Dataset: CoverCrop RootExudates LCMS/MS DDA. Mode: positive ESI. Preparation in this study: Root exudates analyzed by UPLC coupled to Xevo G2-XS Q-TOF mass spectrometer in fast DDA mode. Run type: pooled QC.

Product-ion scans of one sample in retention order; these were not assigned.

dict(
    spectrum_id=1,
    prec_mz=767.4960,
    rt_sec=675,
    ions={89.0602: 476, 175.1303: 301, 227.1045: 428, 241.9399: 317, 323.2118: 317, 346.1726: 317, 361.2281: 349, 374.9522: 285, 497.3118: 285, 534.3282: 285, 565.1418: 285, 584.8981: 587, 591.3704: 317, 592.3310: 333, 615.2735: 285, 644.9139: 523, 661.5611: 587, 665.1863: 968, 683.2519: 381, 688.4520: 333, 688.4968: 428, 720.4127: 301, 731.5109: 349, 739.4570: 333, 753.3755: 428, 767.4863: 999}
)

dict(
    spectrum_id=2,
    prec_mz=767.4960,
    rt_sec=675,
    ions={80.9471: 54, 240.1137: 85, 315.1700: 183, 372.9885: 54, 405.0126: 51, 415.9059: 51, 470.1485: 59, 546.7807: 68, 613.0913: 99, 636.2122: 65, 640.5098: 51, 665.1498: 59, 680.9008: 56, 681.4750: 76, 685.4030: 96, 688.5310: 93, 731.3268: 71, 738.8636: 59, 751.3193: 62, 767.4940: 999}
)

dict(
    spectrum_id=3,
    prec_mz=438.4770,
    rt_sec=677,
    ions={81.0714: 434, 89.0566: 391, 133.0857: 434, 165.0553: 478, 173.1344: 521, 187.0961: 391, 190.1213: 413, 203.1725: 434, 215.8932: 717, 220.1325: 521, 237.0110: 413, 237.1643: 391, 239.8850: 500, 269.1281: 391, 270.3139: 521, 281.9670: 434, 287.2022: 456, 336.0884: 391, 346.2070: 456, 357.1526: 956, 364.3857: 478, 371.2348: 391, 393.2194: 391, 393.2789: 391, 396.2382: 413, 397.1564: 587, 397.2694: 413, 397.3157: 565, 398.2759: 456, 402.3353: 999, 404.1252: 500}
)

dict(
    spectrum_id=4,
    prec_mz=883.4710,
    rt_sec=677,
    ions={243.0765: 73, 473.9581: 55, 531.5054: 64, 592.3245: 73, 613.9614: 79, 834.4714: 97, 842.9268: 64, 883.4678: 999}
)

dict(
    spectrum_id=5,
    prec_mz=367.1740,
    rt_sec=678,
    ions={69.0718: 434, 120.9755: 391, 137.0542: 521, 137.0610: 577, 201.0120: 391, 203.0263: 391, 204.0381: 434, 206.0460: 521, 226.8809: 652, 233.1629: 391, 262.1534: 413, 265.1016: 521, 265.1360: 434, 277.1191: 434, 279.1180: 586, 279.1596: 543, 285.1305: 999, 288.1299: 521, 293.1023: 413, 293.1386: 391, 307.1974: 500, 315.2664: 760, 323.0574: 434, 326.9579: 456, 337.1859: 456, 339.0907: 565, 349.2019: 413, 350.2235: 413}
)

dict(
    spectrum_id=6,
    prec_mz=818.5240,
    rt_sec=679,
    ions={134.0951: 52, 413.2652: 58, 496.8295: 58, 498.2505: 72, 541.3789: 72, 552.0576: 58, 581.6484: 92, 608.7728: 61, 634.5879: 55, 659.0094: 101, 665.9984: 72, 669.1038: 58, 694.5265: 84, 712.0652: 69, 727.7750: 63, 739.5016: 61, 783.3856: 58, 801.4875: 55, 809.5844: 52, 818.5275: 999}
)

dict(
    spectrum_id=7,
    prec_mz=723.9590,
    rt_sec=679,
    ions={94.0277: 105, 118.0914: 150, 136.1148: 139, 208.8799: 105, 209.1331: 183, 250.0533: 111, 255.1546: 133, 274.1458: 116, 281.0995: 111, 316.9957: 100, 381.1558: 205, 381.2488: 105, 410.2512: 111, 421.3172: 139, 499.4318: 111, 523.6277: 100, 539.2447: 150, 547.6840: 111, 563.7613: 100, 643.1840: 155, 647.3712: 122, 667.4445: 111, 670.5449: 100, 677.3079: 100, 689.4722: 105, 689.4962: 216, 700.3533: 200, 723.9592: 999}
)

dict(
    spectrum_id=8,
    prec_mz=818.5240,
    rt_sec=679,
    ions={134.0886: 701, 372.3882: 404, 395.1174: 531, 633.6089: 404, 668.3002: 383, 716.8811: 999, 720.8591: 659}
)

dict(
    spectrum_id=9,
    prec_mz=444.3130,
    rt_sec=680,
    ions={117.0930: 338, 163.1119: 277, 164.9163: 369, 181.0358: 292, 203.0271: 400, 219.1263: 277, 259.0975: 384, 261.1093: 369, 270.9839: 507, 276.1118: 307, 277.2361: 999, 316.9587: 307, 327.4058: 277, 331.1089: 307, 338.1412: 538, 343.2249: 323, 354.2491: 338, 363.1840: 307, 396.2789: 277, 399.1916: 384, 402.9633: 338, 403.2331: 307, 403.2775: 307, 404.2929: 384, 409.2986: 307}
)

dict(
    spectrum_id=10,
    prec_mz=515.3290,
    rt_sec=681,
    ions={80.0546: 192, 108.0400: 173, 142.9401: 183, 167.9306: 288, 203.1594: 183, 212.1056: 221, 247.0271: 183, 291.9524: 192, 300.2130: 999, 321.2162: 394, 342.7268: 192, 345.1153: 202, 399.1990: 317, 407.2007: 173, 428.3667: 183, 433.2077: 183, 458.2950: 173, 471.3354: 221, 475.2693: 192, 497.3239: 173, 499.3640: 173}
)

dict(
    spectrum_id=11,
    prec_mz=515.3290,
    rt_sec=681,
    ions={133.9838: 331, 140.0680: 378, 200.8505: 300, 226.9503: 331, 242.9442: 457, 244.8769: 378, 277.2053: 378, 317.1598: 552, 325.0137: 315, 378.9889: 378, 390.0975: 331, 407.0644: 331, 415.1271: 315, 455.2831: 347, 457.2877: 315, 470.3023: 300, 471.3641: 426, 497.3209: 284, 499.3710: 978, 499.4021: 300, 515.3259: 999}
)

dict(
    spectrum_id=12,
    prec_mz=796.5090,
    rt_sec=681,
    ions={117.0915: 48, 165.1688: 172, 192.0130: 102, 291.2173: 72, 327.1320: 48, 376.3258: 62, 435.1138: 110, 457.7724: 54, 465.2737: 126, 478.2759: 54, 492.2570: 150, 531.5770: 97, 536.1364: 64, 549.2208: 51, 636.2505: 59, 638.4594: 56, 750.3948: 51, 755.9509: 64, 796.5082: 999}
)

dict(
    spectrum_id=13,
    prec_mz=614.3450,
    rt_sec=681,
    ions={89.0560: 18, 97.1001: 19, 133.0861: 41, 143.0576: 18, 163.0692: 18, 177.1060: 62, 221.1405: 55, 223.0760: 27, 239.2374: 19, 251.0490: 17, 307.2118: 23, 329.1544: 20, 334.2884: 19, 352.2045: 38, 386.9130: 23, 412.2539: 19, 413.1941: 22, 415.2482: 20, 435.1064: 19, 442.0222: 23, 447.1994: 41, 454.2829: 17, 466.9219: 22, 473.3411: 999, 474.3214: 41, 474.3482: 217, 475.3393: 42, 540.8454: 23, 556.4786: 17, 558.2659: 17}
)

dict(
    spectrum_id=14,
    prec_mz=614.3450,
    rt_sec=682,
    ions={95.0829: 26, 97.1021: 28, 112.1089: 34, 127.1454: 39, 145.0971: 23, 161.0870: 35, 177.1158: 46, 189.1568: 25, 217.1937: 26, 223.0976: 27, 235.1132: 26, 239.2326: 102, 240.2513: 72, 263.2068: 34, 314.3337: 38, 334.1850: 26, 356.0866: 54, 385.7310: 31, 404.1095: 29, 415.2586: 23, 422.8623: 25, 439.8654: 28, 445.1650: 38, 459.2945: 29, 473.3391: 999, 474.3400: 263, 474.3657: 72, 475.3366: 41, 475.3597: 72, 518.3436: 26, 571.5071: 35, 574.9682: 26, 597.4184: 58, 614.3406: 23}
)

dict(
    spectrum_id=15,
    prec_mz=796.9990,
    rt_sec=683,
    ions={159.1178: 170, 217.0486: 179, 282.6950: 179, 386.2935: 170, 417.1042: 198, 455.0354: 254, 490.3190: 330, 500.7062: 245, 524.7535: 198, 537.2202: 226, 540.2283: 999, 632.7747: 179, 719.1938: 292, 769.5092: 170}
)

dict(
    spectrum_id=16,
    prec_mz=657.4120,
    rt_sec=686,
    ions={126.1376: 391, 133.0877: 391, 137.1309: 608, 165.0971: 434, 219.1222: 391, 271.2603: 391, 297.0702: 413, 302.2506: 391, 383.1760: 608, 413.2740: 413, 439.2570: 630, 442.2723: 391, 450.2247: 391, 529.8472: 564, 536.0256: 391, 545.0714: 413, 553.0794: 456, 570.8219: 564, 572.0871: 478, 572.3655: 478, 585.4031: 782, 598.3610: 456, 616.9899: 391, 620.9207: 999}
)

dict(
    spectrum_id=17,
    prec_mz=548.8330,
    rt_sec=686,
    ions={121.1040: 418, 131.0607: 462, 151.0517: 268, 200.2038: 403, 223.0939: 298, 269.0520: 656, 284.9297: 268, 285.8271: 283, 293.1746: 313, 309.0963: 373, 317.2283: 999, 322.1281: 343, 338.8937: 537, 373.3138: 537, 377.1899: 313, 381.9500: 298, 452.2253: 373, 457.2415: 388, 468.1964: 597, 483.2124: 283, 509.3807: 268, 513.3521: 388, 513.7865: 507, 514.3607: 358, 531.4261: 328, 534.6308: 268}
)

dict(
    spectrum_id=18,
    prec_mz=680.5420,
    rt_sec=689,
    ions={112.9996: 183, 229.1525: 999, 266.8434: 265, 337.1087: 224, 341.1806: 285, 404.2812: 214, 423.3069: 245, 426.2896: 234, 453.1156: 204, 481.7565: 194, 498.8210: 387, 611.6064: 194, 620.4548: 204, 623.3792: 183, 634.3832: 183, 640.2463: 245, 645.3741: 194, 649.3225: 204}
)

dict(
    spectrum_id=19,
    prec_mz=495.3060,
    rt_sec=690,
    ions={80.9498: 219, 89.0574: 210, 89.0636: 541, 89.0674: 176, 99.1188: 158, 131.0671: 158, 133.0853: 999, 136.9973: 210, 137.0626: 359, 139.0741: 202, 161.0212: 158, 166.1087: 166, 177.1104: 193, 180.8961: 228, 212.2327: 502, 212.2435: 324, 230.2416: 158, 239.1533: 298, 240.2743: 263, 241.2727: 184, 258.2787: 166, 274.1898: 316, 278.1136: 210, 283.1796: 219, 314.2803: 184, 327.1231: 166, 341.1789: 193, 356.0661: 158, 413.1092: 184, 424.2689: 166, 427.1772: 166, 438.7786: 263, 454.2974: 237, 455.2471: 184, 471.3251: 289, 477.3000: 184}
)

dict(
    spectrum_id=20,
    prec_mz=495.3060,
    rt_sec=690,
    ions={96.9219: 490, 133.0893: 999, 168.1506: 372, 175.0950: 372, 181.0449: 666, 190.9968: 392, 212.2183: 470, 212.2353: 803, 212.2510: 705, 255.2265: 353, 283.1710: 353, 314.2502: 353, 327.2542: 568, 407.1482: 353, 409.1991: 392, 409.2777: 705, 454.2886: 353, 454.3409: 353, 460.3198: 431}
)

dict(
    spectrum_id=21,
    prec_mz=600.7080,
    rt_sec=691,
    ions={89.0637: 469, 130.0516: 530, 133.0826: 408, 208.1353: 510, 237.1630: 448, 247.0511: 999, 320.2240: 367, 338.8209: 530, 374.3015: 428, 384.1677: 367, 392.0477: 978, 397.0857: 387, 415.2229: 387, 417.2392: 387, 462.8584: 367, 496.2262: 367, 498.1850: 367, 565.3589: 367, 573.2949: 387, 581.3189: 795, 582.3995: 632}
)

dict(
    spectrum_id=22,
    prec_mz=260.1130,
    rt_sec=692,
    ions={105.0289: 378, 135.0809: 340, 143.0722: 359, 145.0749: 454, 178.0694: 359, 225.1604: 378, 244.1120: 699, 245.1078: 359, 245.1162: 999, 245.1302: 359, 246.1179: 378, 246.1333: 662}
)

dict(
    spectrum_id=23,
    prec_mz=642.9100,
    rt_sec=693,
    ions={133.0873: 454, 214.2273: 454, 219.1754: 999, 269.0500: 568, 342.7635: 545, 358.2728: 409, 385.8485: 522, 412.2945: 545, 418.3432: 431, 445.3208: 409, 447.2776: 545, 484.7977: 454, 485.2836: 431, 541.3756: 431, 550.0316: 477, 583.0593: 522, 583.2548: 409, 585.3550: 522, 602.3096: 409, 607.3235: 817, 621.3942: 545, 628.0399: 885}
)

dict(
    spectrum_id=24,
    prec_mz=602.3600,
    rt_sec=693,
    ions={152.0432: 339, 308.9521: 357, 314.2694: 321, 325.2756: 339, 326.9271: 999, 339.2652: 678, 355.2278: 749, 387.0652: 357, 415.8917: 321, 417.1376: 410, 423.9337: 357, 444.3114: 357, 456.3499: 357, 458.9696: 321, 467.4601: 357, 508.1428: 446, 517.2936: 374, 518.2963: 339, 525.8625: 428, 545.2675: 357, 561.2604: 642, 581.1996: 696, 584.4912: 785}
)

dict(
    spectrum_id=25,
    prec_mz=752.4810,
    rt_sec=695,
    ions={164.9283: 49, 273.1493: 33, 344.2010: 27, 401.8525: 43, 540.4115: 27, 584.2960: 30, 585.0532: 28, 593.7988: 31, 608.1292: 33, 612.4075: 27, 638.4175: 28, 671.2511: 27, 671.9680: 42, 692.8995: 43, 708.1765: 27, 713.3038: 27, 736.4471: 30, 752.4827: 999}
)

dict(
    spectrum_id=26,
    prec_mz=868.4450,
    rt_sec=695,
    ions={250.2761: 138, 270.1432: 138, 314.8731: 71, 481.2964: 88, 511.7675: 71, 585.3054: 61, 614.0356: 61, 629.5257: 78, 640.7242: 67, 657.7124: 88, 750.5166: 67, 782.8868: 64, 787.9466: 209, 789.4519: 61, 801.7632: 71, 822.5177: 135, 823.5279: 71, 825.3051: 189, 842.4415: 61, 866.2377: 98, 868.4381: 999}
)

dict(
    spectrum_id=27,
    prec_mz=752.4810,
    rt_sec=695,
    ions={169.1263: 60, 216.9310: 55, 223.1678: 50, 239.2357: 43, 261.1910: 79, 271.1896: 50, 278.1922: 48, 347.2304: 64, 380.8878: 50, 386.2352: 57, 391.1990: 74, 422.1523: 95, 440.2380: 43, 464.9332: 48, 522.3111: 43, 551.7426: 86, 569.3083: 55, 569.3665: 55, 574.2860: 48, 630.8383: 67, 631.3668: 43, 631.6702: 64, 667.3445: 172, 671.4437: 55, 672.9045: 74, 676.1301: 60, 693.5270: 43, 699.4169: 57, 699.9688: 48, 717.4403: 48, 734.6096: 55, 752.4875: 999}
)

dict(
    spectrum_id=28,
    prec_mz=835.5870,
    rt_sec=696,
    ions={158.9688: 92, 211.1324: 92, 215.1542: 131, 356.0815: 85, 421.7187: 67, 441.3016: 67, 539.9784: 78, 540.1220: 99, 552.5247: 71, 676.5698: 95, 700.4011: 64, 714.2208: 78, 754.9863: 81, 767.4207: 88, 767.4517: 64, 768.4460: 85, 794.9055: 71, 808.3309: 67, 818.2816: 287, 818.5387: 64, 819.5704: 145, 835.5919: 999}
)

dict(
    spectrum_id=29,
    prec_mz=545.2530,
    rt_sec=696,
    ions={151.0842: 458, 194.1290: 999, 196.9891: 458, 203.1138: 937, 279.0242: 604, 279.0789: 521, 293.1327: 479, 304.1548: 416, 305.0728: 458, 313.1612: 500, 346.1308: 437, 386.2632: 791, 401.2389: 541, 444.5153: 375, 454.2654: 375, 463.1915: 437, 464.0943: 479, 464.1799: 500, 465.2203: 458, 483.1514: 458, 500.2916: 416, 504.3017: 500, 504.3933: 375, 505.3037: 375, 505.3357: 395, 527.5425: 375, 528.3058: 479}
)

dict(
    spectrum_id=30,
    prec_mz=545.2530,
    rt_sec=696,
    ions={123.9406: 292, 142.9393: 277, 173.0946: 292, 252.9908: 369, 268.1315: 461, 276.1940: 369, 350.2501: 277, 352.7858: 323, 362.6744: 369, 387.2234: 737, 405.3186: 292, 425.3060: 292, 426.3252: 307, 428.2887: 553, 436.2900: 399, 441.3231: 399, 442.3556: 292, 446.2495: 323, 463.1920: 999, 464.1917: 277, 487.2221: 277, 504.3328: 538, 510.4463: 369, 528.3291: 277, 528.4114: 814, 535.1246: 323}
)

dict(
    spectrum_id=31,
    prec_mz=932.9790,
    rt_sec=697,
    ions={224.2465: 33, 336.1819: 36, 499.3279: 33, 620.8232: 74, 642.6152: 44, 672.3799: 39, 705.8454: 33, 730.9392: 31, 744.2529: 38, 764.7451: 48, 800.1658: 33, 812.9510: 59, 846.9684: 44, 851.9584: 36, 857.2811: 30, 874.6018: 39, 915.3607: 43, 915.6564: 79, 932.9697: 999}
)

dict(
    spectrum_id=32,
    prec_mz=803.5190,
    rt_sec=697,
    ions={175.1335: 406, 177.0960: 308, 177.1175: 389, 211.1525: 389, 282.3036: 568, 308.8680: 373, 352.0929: 292, 399.1430: 422, 416.1205: 503, 429.2859: 341, 454.8921: 308, 629.3345: 373, 687.3784: 308, 693.8008: 324, 714.3716: 292, 723.2199: 487, 736.3537: 438, 767.9866: 454, 768.4194: 308, 785.3976: 324, 803.5121: 999}
)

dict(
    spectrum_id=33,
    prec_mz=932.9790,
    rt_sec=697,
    ions={515.7122: 53, 565.2261: 53, 665.7531: 48, 682.8707: 77, 686.9534: 66, 726.7181: 74, 731.0861: 53, 747.2676: 53, 848.9716: 98, 892.9746: 53, 904.7037: 61, 906.8242: 48, 913.9753: 63, 921.2635: 69, 924.3810: 92, 932.9653: 999}
)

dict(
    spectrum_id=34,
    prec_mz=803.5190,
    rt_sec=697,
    ions={89.0560: 37, 327.0335: 39, 351.1199: 68, 487.3423: 51, 518.8724: 57, 557.9503: 43, 620.1550: 53, 635.3331: 51, 675.2220: 35, 688.0625: 47, 712.0933: 45, 719.3528: 39, 735.3877: 39, 762.9954: 53, 785.3394: 37, 787.3569: 35, 797.4262: 37, 803.5259: 999}
)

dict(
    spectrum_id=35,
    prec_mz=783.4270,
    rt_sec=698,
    ions={124.9997: 75, 185.1097: 71, 273.1953: 68, 343.1163: 83, 389.1633: 51, 407.4152: 44, 440.6618: 63, 497.8394: 46, 597.3807: 46, 664.4920: 105, 684.2306: 68, 693.4623: 44, 695.2307: 44, 737.3771: 71, 737.9482: 46, 748.5885: 61, 754.9786: 129, 766.6251: 63, 767.5286: 58, 769.0950: 58, 770.8547: 56, 781.7675: 44, 783.4255: 999}
)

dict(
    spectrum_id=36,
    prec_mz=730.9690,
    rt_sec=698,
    ions={117.0916: 266, 149.0212: 94, 173.1548: 70, 193.1462: 70, 281.2257: 70, 285.2616: 86, 323.8393: 70, 429.3341: 86, 485.8208: 121, 512.9053: 70, 520.2460: 78, 534.6084: 78, 583.3085: 106, 606.9244: 94, 632.4057: 70, 633.0660: 317, 633.3975: 70, 640.8508: 90, 644.7487: 70, 686.4106: 94, 686.5096: 74, 714.5585: 94, 716.0843: 90, 717.4785: 129, 730.9753: 999}
)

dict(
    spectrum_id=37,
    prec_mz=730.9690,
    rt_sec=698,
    ions={133.0804: 770, 174.1644: 708, 232.2055: 728, 352.8703: 687, 445.1829: 541, 481.3411: 416, 504.2435: 375, 532.1450: 520, 535.8646: 375, 547.3371: 416, 547.8494: 562, 561.4958: 708, 591.5640: 395, 615.4176: 458, 627.6503: 375, 690.3453: 708, 714.5568: 458, 717.4935: 395, 722.4717: 999}
)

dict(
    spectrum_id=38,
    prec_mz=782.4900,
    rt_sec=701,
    ions={241.2123: 238, 393.7479: 369, 410.8644: 238, 463.7815: 428, 498.8497: 297, 511.7957: 392, 557.8515: 274, 658.3146: 250, 685.6793: 309, 709.1843: 250, 718.5323: 297, 741.3182: 214, 746.4269: 297, 756.1346: 511, 782.4897: 999}
)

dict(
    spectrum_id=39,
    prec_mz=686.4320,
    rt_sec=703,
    ions={81.0697: 577, 131.1064: 444, 133.0869: 422, 217.0569: 999, 219.0254: 399, 223.8854: 444, 376.2179: 488, 437.1435: 444, 453.0342: 954, 483.3237: 511, 487.9843: 910, 509.2729: 399, 517.2281: 577, 542.4292: 488, 567.3373: 466, 599.3340: 399, 599.8531: 466, 629.4507: 466, 640.4438: 399, 641.2537: 422, 645.1193: 511, 646.2440: 466, 664.9090: 555, 678.9755: 466, 679.8680: 821}
)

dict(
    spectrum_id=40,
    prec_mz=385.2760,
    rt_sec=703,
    ions={81.0723: 156, 83.0899: 136, 95.0891: 251, 107.9634: 122, 121.0970: 122, 131.0843: 122, 135.1161: 999, 136.1201: 163, 145.1036: 184, 149.1344: 224, 152.1231: 122, 177.1623: 231, 185.0115: 136, 186.9781: 136, 191.1774: 251, 245.1763: 211, 247.2393: 272, 247.2512: 122, 256.8770: 197, 304.1756: 143, 314.2780: 129, 332.1512: 170, 335.1962: 122, 340.1911: 204, 345.2846: 224, 367.2483: 122, 371.2125: 442}
)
